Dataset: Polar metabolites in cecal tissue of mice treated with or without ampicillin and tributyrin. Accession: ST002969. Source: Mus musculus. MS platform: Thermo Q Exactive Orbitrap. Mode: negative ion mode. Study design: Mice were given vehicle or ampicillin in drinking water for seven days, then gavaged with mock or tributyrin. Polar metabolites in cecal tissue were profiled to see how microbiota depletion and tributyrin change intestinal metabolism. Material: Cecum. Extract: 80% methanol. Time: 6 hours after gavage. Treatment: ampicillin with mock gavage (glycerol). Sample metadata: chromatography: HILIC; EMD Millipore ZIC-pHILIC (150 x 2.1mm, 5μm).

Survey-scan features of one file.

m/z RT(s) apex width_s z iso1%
96.057 216 8.2e4 22 - -
111.009 216 6.2e4 9 - -
269.045 218 2.8e5 22 1 18
61.008 218 1.7e5 7 - -
166.082 218 8.6e4 62 - -
137.083 218 5.4e4 103 - -
60.931 218 5.3e4 31 - -
847.591 218 2.2e5 112 1 68
507.273 218 1.0e5 27 - -
867.559 218 5.6e4 52 - -
199.043 220 4.1e5 14 1 13
134.047 220 3.7e5 29 - -
91.030 220 1.8e5 7 - -
483.273 220 1.7e5 25 1 28
845.576 220 1.6e5 83 - -
72.979 222 1.5e5 24 - -
870.589 222 1.7e5 110 1 49
144.992 223 7.1e4 27 - -
242.013 223 5.6e4 16 - -
95.986 223 5.1e4 49 - -
723.982 224 6.1e4 33 - -
129.092 225 1.2e5 44 - -
60.977 227 1.5e5 24 - -
143.108 227 1.1e5 33 - -
195.030 227 6.5e4 13 - -
125.036 229 2.5e5 85 - -
99.020 229 2.2e5 20 - -
93.010 229 7.8e4 36 - -
211.084 231 7.4e4 103 - -
60.979 231 7.4e4 7 - -
100.946 232 3.0e5 11 - -
91.030 234 2.5e5 7 - -
61.009 236 1.2e5 7 - -
261.007 236 6.6e4 13 - -
363.018 238 4.7e5 20 1 17
116.929 238 4.1e5 40 - -
253.108 238 1.9e5 16 1 15
206.997 238 6.6e4 15 - -
221.082 240 7.4e4 16 - -
869.556 240 1.3e5 29 - -
871.573 240 7.0e4 24 1 49
476.279 240 4.9e4 33 - -
187.098 241 9.0e4 16 - -
314.034 243 1.3e5 13 - -
203.002 243 6.6e4 13 - -
196.025 245 1.4e5 13 - -
122.036 245 1.3e5 20 - -
155.071 245 7.8e4 18 - -
169.087 245 6.1e4 16 - -
843.541 245 1.2e5 22 - -
188.002 247 8.8e4 13 - -
159.103 247 5.8e4 16 - -
206.028 247 5.5e4 18 - -
867.541 247 5.6e4 22 - -
778.557 247 5.0e4 15 - -
270.117 249 1.6e5 22 1 14
60.978 249 1.4e5 7 - -
134.047 251 3.7e5 24 - -
175.098 251 7.0e4 13 - -
261.098 251 5.4e4 25 - -
235.121 251 4.9e4 89 - -
872.539 251 5.7e4 34 1 79
72.979 252 1.7e5 29 - -
111.009 252 1.2e5 15 - -
253.050 254 2.6e5 20 - -
61.008 254 1.4e5 11 - -
93.010 254 8.5e4 18 - -
871.534 255 1.2e5 31 - -
473.283 255 5.1e4 109 1 31
143.035 256 1.1e5 16 - -
172.063 256 6.6e4 49 - -
863.561 256 4.0e5 42 1 40
637.396 256 5.2e4 42 1 54
187.025 258 1.6e5 15 - -
856.508 258 4.1e5 38 - -
575.360 258 8.7e4 47 - -
114.936 260 3.3e5 34 - -
116.935 260 1.6e5 20 - -
213.964 260 1.6e5 13 - -
196.011 260 8.0e4 13 - -
254.054 260 6.0e4 20 - -
584.054 260 2.4e5 15 1 21
588.047 260 7.7e4 15 1 25
188.986 261 3.8e5 13 - -
96.009 261 1.4e5 224 - -
79.957 261 5.8e4 13 - -
116.929 263 4.0e5 11 - -
61.008 263 1.4e5 15 - -
60.978 263 1.3e5 7 - -
248.093 263 6.1e4 15 - -
239.997 265 3.0e5 13 1 9
164.891 265 2.1e5 11 - -
222.897 265 9.2e4 9 - -
224.894 265 7.5e4 13 - -
215.093 265 7.0e4 24 - -
185.028 267 4.2e5 24 1 11
65.998 267 3.4e5 111 - -
82.030 267 2.6e5 49 - -
66.010 267 1.5e5 31 - -
86.025 267 1.4e5 138 - -
122.898 267 1.2e5 11 - -
93.010 267 9.6e4 18 - -
84.020 267 5.0e4 15 - -
152.046 267 4.9e4 20 - -
133.060 267 4.9e4 16 - -
806.498 267 1.3e5 45 - -
849.549 267 5.8e4 42 - -
639.412 267 4.9e4 34 - -
72.980 269 1.9e5 24 - -
135.068 269 7.4e4 22 - -
202.073 269 5.0e4 11 - -
80.026 269 5.0e4 15 - -
164.047 269 4.9e4 67 - -
135.031 269 4.9e4 49 - -
807.504 269 3.7e5 33 - -
831.504 269 3.3e5 34 1 77
847.535 269 1.1e5 38 - -
805.489 269 6.4e4 31 - -
121.052 271 3.5e5 11 - -
131.036 271 2.2e5 13 - -
213.089 271 1.0e5 9 - -
104.026 271 8.1e4 22 - -
189.078 271 6.6e4 11 - -
158.047 271 6.3e4 11 - -
188.094 271 5.0e4 9 - -
865.573 271 5.0e4 44 - -
116.929 272 4.1e5 15 - -
349.060 272 2.5e5 15 1 17
380.129 272 1.4e5 25 - -
808.512 273 4.2e5 34 1 40
839.564 273 3.6e5 34 1 33
782.499 273 1.0e5 29 - -
849.606 273 6.8e4 109 - -
127.113 274 7.8e4 11 - -
843.559 274 1.5e5 36 - -
592.866 274 1.3e5 24 - -
744.519 274 7.1e4 25 1 35
624.425 274 6.3e4 29 - -
576.048 274 5.6e4 11 - -
578.045 274 5.3e4 11 - -
145.087 276 3.1e5 13 - -
765.572 276 9.4e4 71 - -
580.363 276 4.9e4 15 - -
783.503 276 4.9e4 29 - -
137.941 278 7.6e4 31 - -
209.990 278 7.2e4 11 - -
640.419 278 5.3e4 34 1 34
258.117 280 1.2e5 22 - -
115.004 280 5.9e4 22 - -
238.109 280 5.3e4 38 - -
603.027 280 2.3e5 11 1 25
592.364 280 2.0e5 27 - -
593.371 280 1.9e5 29 - -
855.595 280 1.3e5 25 - -
816.576 280 9.0e4 56 1 43
607.021 280 8.5e4 9 - -
871.593 280 7.4e4 33 - -
842.593 280 6.7e4 49 - -
118.041 281 5.0e5 7 - -
131.036 281 5.0e5 9 - -
186.079 281 4.7e5 7 - -
147.068 281 4.5e5 7 - -
134.036 281 4.3e5 11 - -
159.068 281 4.2e5 7 - -
163.063 281 4.1e5 9 - -
157.052 281 4.1e5 7 - -
82.030 281 4.0e5 23 1 7
136.052 281 4.0e5 7 - -
171.068 281 4.0e5 7 - -
150.067 281 3.4e5 9 - -
148.052 281 3.2e5 9 - -
96.057 281 3.2e5 9 - -
123.056 281 3.2e5 9 - -
122.036 281 3.1e5 9 - -
105.046 281 2.8e5 9 - -
124.052 281 2.7e5 11 - -
172.063 281 2.6e5 7 - -
138.067 281 2.6e5 9 - -
134.072 281 2.4e5 11 - -
173.083 281 2.4e5 11 - -
108.057 281 2.2e5 9 - -
108.020 281 2.1e5 11 - -
81.046 281 2.1e5 9 - -
213.089 281 2.1e5 7 - -
144.057 281 2.1e5 7 - -
198.079 281 2.1e5 7 - -
175.063 281 1.9e5 9 - -
135.945 281 1.9e5 49 - -
149.047 281 1.9e5 9 - -
177.078 281 1.8e5 7 - -
162.079 281 1.8e5 7 - -
135.068 281 1.8e5 7 - -
162.067 281 1.7e5 7 - -
146.072 281 1.7e5 7 - -
116.025 281 1.7e5 9 - -
104.026 281 1.6e5 7 - -
90.010 281 1.6e5 9 - -
79.957 281 1.6e5 11 - -
158.047 281 1.5e5 7 - -
189.078 281 1.3e5 7 - -
